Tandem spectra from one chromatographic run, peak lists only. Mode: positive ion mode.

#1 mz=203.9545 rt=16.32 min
strong (>30%): 149.927 166.967 167.939 168.926 168.949 184.981 185.946 201.949
medium (5-30%): 183.985 185.981

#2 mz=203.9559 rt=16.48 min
strong (>30%): 101.074 132.916 149.931 150.923 166.971 167.944 168.946 169.950 178.941 185.954

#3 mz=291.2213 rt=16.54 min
strong (>30%): 249.217
medium (5-30%): 117.015 149.090 168.131 172.892 176.961 202.994 233.187 250.221 284.973

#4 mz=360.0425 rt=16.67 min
strong (>30%): 105.051 163.097
medium (5-30%): 149.081 163.047 164.107 223.158 247.002 274.914 324.977 327.035

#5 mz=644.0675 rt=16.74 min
strong (>30%): 332.192 337.154 349.918 362.389 365.202 433.019 518.079 602.094 622.112 638.075

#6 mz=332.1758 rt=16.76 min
strong (>30%): 105.048 149.080
medium (5-30%): 150.083
weak (<5%): 109.116 205.004 216.891 233.901 275.121 299.015 319.947

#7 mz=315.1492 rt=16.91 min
strong (>30%): 105.048 149.079
medium (5-30%): 150.079 151.084 181.119 217.995 263.942
weak (<5%): 157.008 168.942 186.922

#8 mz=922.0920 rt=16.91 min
strong (>30%): 301.189 337.934 622.110 698.872 770.720 790.063 873.657

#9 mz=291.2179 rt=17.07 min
strong (>30%): 249.219
medium (5-30%): 159.100 189.160 214.950 217.194 227.018 233.185 248.930 250.225 257.911

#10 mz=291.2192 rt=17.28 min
strong (>30%): 249.219
medium (5-30%): 110.995 123.943 147.067 161.126 184.152 219.171 233.191 250.222 274.959

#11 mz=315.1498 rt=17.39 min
strong (>30%): 105.048 149.079
medium (5-30%): 129.055 150.084 197.038
weak (<5%): 107.101 200.052 212.177 221.093 295.960

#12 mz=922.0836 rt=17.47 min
strong (>30%): 301.181 622.112 644.107 646.993 728.944 770.732
medium (5-30%): 157.101 200.886 695.902 730.008

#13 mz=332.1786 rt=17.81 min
strong (>30%): 149.080
medium (5-30%): 105.050 150.084
weak (<5%): 95.068 106.051 135.137 141.919 206.034 256.073 275.930

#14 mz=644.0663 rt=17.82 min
strong (>30%): 149.080 232.842 312.971 438.953 492.826 547.818 567.812 598.809

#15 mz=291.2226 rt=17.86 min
strong (>30%): 249.220
medium (5-30%): 148.962 161.115 178.894 216.900 219.173 233.184 250.219 256.960 263.109

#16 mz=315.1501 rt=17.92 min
strong (>30%): 105.048 149.081
medium (5-30%): 106.056 150.083 150.114 292.931
weak (<5%): 169.050 259.013 284.978

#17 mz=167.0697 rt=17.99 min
strong (>30%): 133.033 151.047
medium (5-30%): 104.996 123.007 134.032 149.064 152.048
weak (<5%): 120.095 153.047 157.018

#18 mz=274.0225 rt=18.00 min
strong (>30%): 240.999 259.012 260.991
medium (5-30%): 204.973 222.986 224.966 242.000 242.979 260.013 261.994

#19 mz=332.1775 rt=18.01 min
strong (>30%): 149.081
medium (5-30%): 105.049 106.052 150.083
weak (<5%): 105.082 107.055 149.150 151.094 269.901 312.914

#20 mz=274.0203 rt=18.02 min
strong (>30%): 222.984 241.000 259.012 260.992
medium (5-30%): 224.970 242.002 242.979 243.973 260.012 261.993

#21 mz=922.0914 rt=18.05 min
strong (>30%): 173.152 239.167 250.190 271.215 301.209 449.949 622.126 731.764 804.584 918.599

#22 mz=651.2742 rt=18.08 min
strong (>30%): 337.153
medium (5-30%): 148.125 177.116 199.170 217.166 227.181 338.158 367.274 602.114 622.110

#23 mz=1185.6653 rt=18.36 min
strong (>30%): 155.095 173.103
medium (5-30%): 141.073 191.110 205.137 206.149 217.145 329.259 411.243 955.009

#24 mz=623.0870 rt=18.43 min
strong (>30%): 478.060 540.086 558.103
medium (5-30%): 332.003 394.027 414.038 416.034 456.056 476.064 541.092

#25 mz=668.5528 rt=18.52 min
strong (>30%): 311.337 622.122
medium (5-30%): 312.341 320.195 623.127
weak (<5%): 103.050 125.111 184.100 385.292 558.090

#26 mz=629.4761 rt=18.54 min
strong (>30%): 141.076 155.096 173.112 311.337 312.351 313.331 363.212 515.339 571.499
medium (5-30%): 337.155

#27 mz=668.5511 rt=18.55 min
strong (>30%): 311.340 622.120
medium (5-30%): 312.342
weak (<5%): 149.154 173.103 192.102 337.154 355.023 399.409 623.134

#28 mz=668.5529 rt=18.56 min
strong (>30%): 311.339
medium (5-30%): 312.340 622.119
weak (<5%): 103.054 127.097 313.348 355.380 411.167 623.118 624.143

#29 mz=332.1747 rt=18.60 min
strong (>30%): 149.082
medium (5-30%): 105.047 150.083 330.388
weak (<5%): 106.097 111.060 168.140 226.075 233.148 249.117

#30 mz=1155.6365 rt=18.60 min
strong (>30%): 155.094 173.108 205.138
medium (5-30%): 133.110 141.077 143.094 191.118 249.170 331.183 367.210

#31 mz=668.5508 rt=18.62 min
strong (>30%): 311.339
medium (5-30%): 184.102 312.344 622.118
weak (<5%): 103.053 169.113 313.348 540.088 623.116 623.151

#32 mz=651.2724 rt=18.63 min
strong (>30%): 184.100 311.343 337.154 338.157
medium (5-30%): 133.109 185.105
weak (<5%): 125.020 312.339 365.200 404.277

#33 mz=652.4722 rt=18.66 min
strong (>30%): 184.099 337.153
medium (5-30%): 185.103 311.337 338.159
weak (<5%): 98.998 133.103 154.147 251.127 312.348

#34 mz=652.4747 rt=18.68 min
strong (>30%): 184.099 311.338 337.153
medium (5-30%): 312.345 338.155
weak (<5%): 125.022 137.083 185.098 299.086 327.165

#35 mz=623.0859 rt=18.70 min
strong (>30%): 311.342 394.030 478.062 540.089 558.101
medium (5-30%): 312.345 332.004 456.055 476.067 541.092

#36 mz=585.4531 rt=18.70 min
strong (>30%): 127.091 319.184 320.182 558.100
medium (5-30%): 139.137 209.106 311.345 337.159 443.208 528.489

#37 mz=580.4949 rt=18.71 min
strong (>30%): 311.341
medium (5-30%): 312.348 313.348 337.157
weak (<5%): 121.080 177.139 296.052 323.181 333.241 338.180

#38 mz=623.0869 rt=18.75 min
strong (>30%): 311.340 478.058 540.085
medium (5-30%): 312.345 394.030 414.038 416.035 456.057 476.065 558.098

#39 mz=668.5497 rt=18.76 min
strong (>30%): 184.100 311.342 312.347
medium (5-30%): 185.105 337.161 622.119 666.533
weak (<5%): 103.054 104.125 125.016

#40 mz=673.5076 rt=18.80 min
strong (>30%): 176.123 311.340 312.345 313.336 338.158 455.238 491.398 615.400 615.534
medium (5-30%): 101.068

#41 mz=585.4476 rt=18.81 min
strong (>30%): 319.184 527.468
medium (5-30%): 165.086 169.072 311.341 312.344 313.351 320.191 558.094 583.373

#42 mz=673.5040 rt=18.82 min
strong (>30%): 311.343 312.342 313.349 338.153 616.434
medium (5-30%): 133.108 337.148 471.208 491.400 529.968

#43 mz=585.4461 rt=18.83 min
strong (>30%): 319.182
medium (5-30%): 311.342 312.344 313.341 320.189 527.468 528.478 582.530 583.367 583.525

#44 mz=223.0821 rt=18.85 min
strong (>30%): 191.033 207.065 209.041
medium (5-30%): 132.980 133.979 165.056 186.097 193.020 197.020 219.031

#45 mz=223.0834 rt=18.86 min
strong (>30%): 207.063
medium (5-30%): 120.097 137.081 160.975 166.053 190.052 192.031 193.012 195.021 209.050

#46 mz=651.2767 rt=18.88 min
strong (>30%): 184.101 311.343 337.154
medium (5-30%): 312.353 335.266 338.159
weak (<5%): 103.058 241.194 249.227 383.087

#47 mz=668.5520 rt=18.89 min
strong (>30%): 184.100 311.341
medium (5-30%): 133.110 312.343 622.125 666.537
weak (<5%): 103.055 185.111 337.151 355.370

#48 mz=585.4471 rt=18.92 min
strong (>30%): 319.184 527.469
medium (5-30%): 311.342 312.347 313.344 320.184
weak (<5%): 321.187 528.475 558.091

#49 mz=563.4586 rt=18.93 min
strong (>30%): 311.341
medium (5-30%): 312.343 337.154 563.457
weak (<5%): 103.059 173.108 282.315 333.184 336.260 338.157

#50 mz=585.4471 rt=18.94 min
strong (>30%): 319.183 527.470
medium (5-30%): 311.340 312.344 313.345 320.188 528.475
weak (<5%): 261.165 582.527

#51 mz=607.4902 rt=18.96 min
strong (>30%): 311.340
medium (5-30%): 312.344
weak (<5%): 103.054 197.003 209.145 264.198 318.218 336.278 337.151 605.371

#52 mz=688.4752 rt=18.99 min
strong (>30%): 505.423 506.434 629.438 630.445
medium (5-30%): 147.001 165.018 227.154 253.143 373.154 441.301

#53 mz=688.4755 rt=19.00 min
strong (>30%): 505.422 506.428 629.434
medium (5-30%): 147.003 184.102 227.161 385.291 483.430 507.427 630.439

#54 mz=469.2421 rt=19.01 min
strong (>30%): 103.029 125.115 181.122 185.128 221.140 225.106 235.164 239.052 305.082 339.854

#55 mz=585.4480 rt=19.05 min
strong (>30%): 319.184
medium (5-30%): 312.347 313.346 320.189 527.471 528.472
weak (<5%): 261.170 275.151 301.169 311.346

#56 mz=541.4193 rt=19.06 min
strong (>30%): 275.153 483.429
medium (5-30%): 109.082 133.124 167.079 229.084 268.337 276.155 313.338 538.381

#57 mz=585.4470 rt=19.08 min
strong (>30%): 319.184
medium (5-30%): 311.341 312.344 320.187 527.469 528.479
weak (<5%): 301.172 313.348

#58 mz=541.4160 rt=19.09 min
strong (>30%): 275.154
medium (5-30%): 227.240 276.155 311.349 312.347 483.434 484.457
weak (<5%): 217.133 257.141 539.358

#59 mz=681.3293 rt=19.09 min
strong (>30%): 184.101 311.347 337.154 365.190 591.368 635.369
medium (5-30%): 338.163 366.203 369.292 545.356

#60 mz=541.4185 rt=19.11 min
strong (>30%): 275.153
medium (5-30%): 276.155 313.346 483.437 484.443
weak (<5%): 157.157 217.136

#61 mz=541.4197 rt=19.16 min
strong (>30%): 275.151
medium (5-30%): 276.156 483.436 484.440
weak (<5%): 313.351

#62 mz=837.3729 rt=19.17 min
strong (>30%): 101.077 265.149 283.297 331.104 369.332 454.458 507.832 561.074 747.428 748.315

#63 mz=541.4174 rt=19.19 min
strong (>30%): 275.152
medium (5-30%): 276.154 483.437
weak (<5%): 257.139 484.441

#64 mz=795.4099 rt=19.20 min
strong (>30%): 227.239 228.241 255.269 365.188 407.076 695.026 705.452 706.458 710.516 793.640

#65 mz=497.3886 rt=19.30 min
strong (>30%): 95.102 121.122 174.104 199.203 227.233 239.135 283.279 381.278 439.311 440.412

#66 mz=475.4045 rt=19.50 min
strong (>30%): 311.344
medium (5-30%): 312.348
weak (<5%): 103.063 313.355

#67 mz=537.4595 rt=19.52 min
strong (>30%): 311.344 312.346
medium (5-30%): 275.154 282.325 299.349 483.440
weak (<5%): 283.324 313.350 461.351 475.378

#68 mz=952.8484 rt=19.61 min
strong (>30%): 283.309
medium (5-30%): 255.273 284.313 311.349 519.415 554.099
weak (<5%): 227.239 312.348 475.384 520.417

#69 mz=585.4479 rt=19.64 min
strong (>30%): 227.231 319.188 583.365
medium (5-30%): 280.248 312.353 320.201 323.191 337.159 527.479 558.109

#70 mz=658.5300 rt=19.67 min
strong (>30%): 227.238
medium (5-30%): 123.065 228.240 273.196 311.345 321.297 360.379 475.379 528.485 641.537

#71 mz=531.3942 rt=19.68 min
strong (>30%): 475.378 476.384
medium (5-30%): 227.240 228.254 289.188 329.204 342.215 528.229 528.495 529.495

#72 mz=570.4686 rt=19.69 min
strong (>30%): 227.238
medium (5-30%): 228.239 251.074 285.074 338.222 360.098 371.297 511.247 567.304 567.488

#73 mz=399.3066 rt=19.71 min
strong (>30%): 95.103 109.122 121.122 193.109 212.218 244.179 291.220 293.247 336.276 355.318

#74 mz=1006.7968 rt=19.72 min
strong (>30%): 227.237 228.242 255.273 256.276
medium (5-30%): 229.248 257.278 475.367 1002.929 1003.932 1004.402

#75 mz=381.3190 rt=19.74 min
strong (>30%): 234.150 279.212 291.219 336.283
medium (5-30%): 180.134 206.153 225.199 236.163 292.228 336.234

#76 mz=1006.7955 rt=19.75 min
strong (>30%): 227.241 228.238 255.274 256.278
medium (5-30%): 229.244 257.282 283.312 309.325 1002.898 1002.949

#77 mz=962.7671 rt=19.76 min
strong (>30%): 227.238 228.240 255.274 256.278 257.280 958.878 959.888
medium (5-30%): 229.246 317.319 959.793

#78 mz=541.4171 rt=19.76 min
strong (>30%): 275.156
medium (5-30%): 179.133 276.158 282.324 283.308 284.315 432.367 483.438 538.515 539.400

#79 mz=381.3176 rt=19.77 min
strong (>30%): 178.117 234.156 291.217 336.279
medium (5-30%): 112.096 126.109 180.129 279.220 292.224 379.294

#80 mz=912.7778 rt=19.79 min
strong (>30%): 227.238 255.273
medium (5-30%): 228.240 256.277
weak (<5%): 283.309 299.301 355.123 356.130 387.368 909.725

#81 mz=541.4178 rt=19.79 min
strong (>30%): 275.156
medium (5-30%): 137.114 276.154 283.333 311.342 366.299 483.446 484.458 498.488 538.431

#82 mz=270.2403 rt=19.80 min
strong (>30%): 168.129 225.195
medium (5-30%): 98.076 139.146 140.130 167.147 169.129 207.180 208.183 226.199

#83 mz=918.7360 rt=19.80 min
strong (>30%): 227.236 228.238 255.272 256.280 257.276
medium (5-30%): 146.121 229.244 365.192 914.862 915.862

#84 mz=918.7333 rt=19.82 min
strong (>30%): 227.238 228.241 255.274 256.279 914.846
medium (5-30%): 229.246 257.279 423.179 915.842 916.339

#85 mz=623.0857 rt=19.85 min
strong (>30%): 478.070 540.095
medium (5-30%): 311.347 394.035 414.045 416.040 456.060 476.071 541.101 558.106

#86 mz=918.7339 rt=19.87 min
strong (>30%): 227.237 228.241 255.275 256.277 257.281 914.851
medium (5-30%): 229.243 915.849 916.344

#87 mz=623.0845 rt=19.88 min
strong (>30%): 478.070 540.093
medium (5-30%): 311.340 394.033 414.043 416.041 456.060 476.068 541.098 558.110

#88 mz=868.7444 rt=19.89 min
strong (>30%): 227.238 255.273
medium (5-30%): 228.242 256.276
weak (<5%): 177.145 257.280 271.269 337.163 387.373 554.100

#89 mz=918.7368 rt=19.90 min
strong (>30%): 227.238 228.241 255.273 256.279
medium (5-30%): 229.253 257.282 914.842 915.860 916.856

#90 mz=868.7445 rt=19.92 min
strong (>30%): 227.238 255.273
medium (5-30%): 228.241 256.277
weak (<5%): 229.243 257.279 271.268 299.311

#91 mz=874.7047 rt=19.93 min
strong (>30%): 227.236 255.274 256.274
medium (5-30%): 131.031 228.237 229.246 360.350 394.834 870.811 871.831

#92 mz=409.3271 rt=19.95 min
strong (>30%): 105.008 167.088 171.042 179.132 191.097 217.112 264.173 319.206 364.284 406.291

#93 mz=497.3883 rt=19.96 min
strong (>30%): 107.021 181.108 295.191 309.214 323.228 431.345 432.345 451.344 495.337 495.655

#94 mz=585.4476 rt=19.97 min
strong (>30%): 319.186 583.375
medium (5-30%): 217.081 251.069 311.343 320.191 355.202 451.334 527.477 558.118

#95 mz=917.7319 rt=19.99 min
strong (>30%): 199.201 200.206 227.238 228.240 255.275 256.279 284.312 913.845 914.851 915.846

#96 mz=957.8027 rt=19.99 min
strong (>30%): 199.201 255.275 283.309 284.310
medium (5-30%): 200.207 227.234 285.331 431.334 432.346 953.946

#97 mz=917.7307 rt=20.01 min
strong (>30%): 199.202 227.240 255.272 913.847 914.851 915.853
medium (5-30%): 200.200 228.243 283.310 431.349

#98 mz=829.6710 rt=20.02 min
strong (>30%): 227.240 228.241 255.272 256.281 431.345
medium (5-30%): 257.284 432.343 825.788 826.796 827.779

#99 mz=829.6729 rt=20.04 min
strong (>30%): 227.237 228.240 255.275 256.279 431.344
medium (5-30%): 173.185 229.244 432.350 825.779 826.784

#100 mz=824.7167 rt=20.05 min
strong (>30%): 227.238 255.273
medium (5-30%): 228.241 256.277
weak (<5%): 229.246 257.279 271.271 299.309 431.350

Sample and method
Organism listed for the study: Colostethus panamansis
Instrument: maXis
Sample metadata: extract: ethyl acetate; medium: R2A broth; setting: ventral skin
Dataset: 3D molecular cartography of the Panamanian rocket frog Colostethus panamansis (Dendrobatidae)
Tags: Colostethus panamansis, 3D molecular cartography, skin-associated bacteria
